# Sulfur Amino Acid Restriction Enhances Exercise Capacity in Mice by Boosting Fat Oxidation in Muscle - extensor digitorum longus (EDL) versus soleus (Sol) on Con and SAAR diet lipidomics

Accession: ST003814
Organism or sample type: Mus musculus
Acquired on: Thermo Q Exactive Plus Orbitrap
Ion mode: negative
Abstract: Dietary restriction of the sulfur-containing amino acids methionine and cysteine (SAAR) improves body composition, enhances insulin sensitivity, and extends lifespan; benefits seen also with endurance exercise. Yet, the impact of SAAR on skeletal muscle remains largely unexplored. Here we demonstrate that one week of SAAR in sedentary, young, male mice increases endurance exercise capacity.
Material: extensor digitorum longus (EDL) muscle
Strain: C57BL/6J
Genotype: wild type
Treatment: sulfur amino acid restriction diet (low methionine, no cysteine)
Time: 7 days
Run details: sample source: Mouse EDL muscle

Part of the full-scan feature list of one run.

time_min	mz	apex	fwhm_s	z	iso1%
9.43	285.186	5.2e6	11	1	19
9.43	255.175	2.3e6	11	1	24
9.43	451.379	2.1e6	14	1	33
9.46	655.421	6.7e6	10	1	48
9.46	241.217	5.2e6	15	1	19
9.46	299.371	3.2e6	11	-	-
9.46	607.377	1.3e6	10	1	50
9.48	691.398	4.3e6	11	1	45
9.48	718.417	2.6e6	11	1	46
9.48	955.630	1.8e6	8	1	60
9.48	395.189	1.6e6	14	1	27
9.50	299.202	4.5e8	13	1	22
9.50	311.202	2.7e7	13	1	25
9.50	621.393	1.6e7	8	1	44
9.50	381.205	1.4e7	13	1	23
9.50	599.410	4.5e6	10	1	45
9.50	357.160	2.3e6	11	1	24
9.50	384.179	1.8e6	11	1	22
9.50	943.583	1.4e6	8	1	58
9.52	633.392	1.9e6	10	1	43
9.52	629.478	1.5e6	11	1	46
9.55	464.314	1.4e6	11	1	29
9.57	613.426	3.4e6	10	1	50
9.57	395.353	3.1e6	13	1	25
9.57	425.364	1.4e6	14	1	32
9.59	635.408	8.4e6	10	1	47
9.62	398.195	1.2e6	21	1	30
9.64	409.205	1.5e6	19	1	27
9.66	313.217	3.6e8	19	1	22
9.66	649.424	1.4e7	10	1	45
9.66	395.220	1.2e7	21	1	26
9.66	627.442	6.9e6	8	1	47
9.66	643.494	1.7e6	13	1	48
9.66	371.176	1.5e6	19	1	23
9.71	297.244	1.4e7	11	1	18
9.71	541.426	1.4e6	10	1	39
9.73	227.202	5.4e7	11	1	15
9.76	309.205	1.4e6	10	1	16
9.83	255.233	5.6e6	21	1	21
9.85	637.424	5.5e6	14	1	46
9.85	325.217	2.7e6	26	1	26
9.85	277.217	2.4e6	13	1	18
9.85	313.391	1.9e6	8	-	-
9.85	615.442	1.7e6	19	1	48
9.87	350.176	1.4e6	11	1	21
9.94	625.424	3.5e6	14	1	48
9.94	603.442	2.1e6	11	1	44
9.97	301.217	1.7e8	22	1	22
9.99	739.657	1.7e7	11	1	47
9.99	742.632	1.6e7	10	1	48
9.99	715.613	1.4e7	10	1	47
9.99	383.220	5.9e6	24	1	25
9.99	299.259	3.7e6	14	1	17
9.99	981.859	2.3e6	10	1	68
10.01	839.619	2.1e6	17	1	62
10.06	253.217	9.3e6	17	1	21
10.08	759.626	6.8e7	14	1	51
10.08	762.600	4.9e7	14	1	49
10.08	735.582	4.3e7	14	1	50
10.08	859.587	5.6e6	14	1	58
10.08	745.610	1.5e6	14	1	46
10.17	269.249	1.6e6	21	1	18
10.17	372.291	1.2e6	10	1	24
10.27	423.384	9.0e6	11	1	29
10.27	453.395	1.6e6	13	1	35
10.29	241.217	2.2e7	20	1	17
10.41	327.233	2.2e7	11	1	24
10.43	279.233	2.0e7	10	1	19
10.50	315.233	1.3e6	22	1	22
10.55	381.229	1.5e7	13	1	25
10.55	441.250	1.1e7	13	1	29
10.55	417.205	3.6e6	13	1	28
10.55	437.400	1.5e6	14	1	31
10.59	685.470	6.3e6	10	1	52
10.59	395.244	2.1e6	18	1	25
10.59	449.254	1.9e6	13	1	29
10.62	791.451	1.3e6	13	1	46
10.64	267.233	1.5e6	18	1	17
10.66	790.632	1.4e6	11	1	45
10.69	283.264	8.3e6	15	1	19
10.69	385.236	7.1e6	17	1	25
10.69	629.455	1.7e6	13	1	43
10.69	787.657	1.4e6	15	1	57
10.71	329.249	4.1e6	11	1	21
10.73	303.233	1.4e8	17	1	22
10.73	848.566	2.9e6	25	1	43
10.73	255.099	2.8e6	6	-	-
10.73	750.305	1.4e6	24	1	32
10.76	559.473	6.4e6	11	1	43
10.76	581.455	2.9e6	11	1	39
10.85	715.613	4.0e6	24	1	57
10.85	418.071	2.9e6	14	1	19
10.85	421.226	2.3e6	19	1	23
10.85	265.148	2.2e6	12	1	13
10.85	419.239	1.5e6	17	1	29
10.87	255.233	1.0e9	14	1	18
10.87	735.581	2.1e7	21	1	50
10.87	337.236	2.0e7	15	1	20
10.87	511.473	1.8e7	11	1	37
10.87	955.844	6.4e6	15	1	65
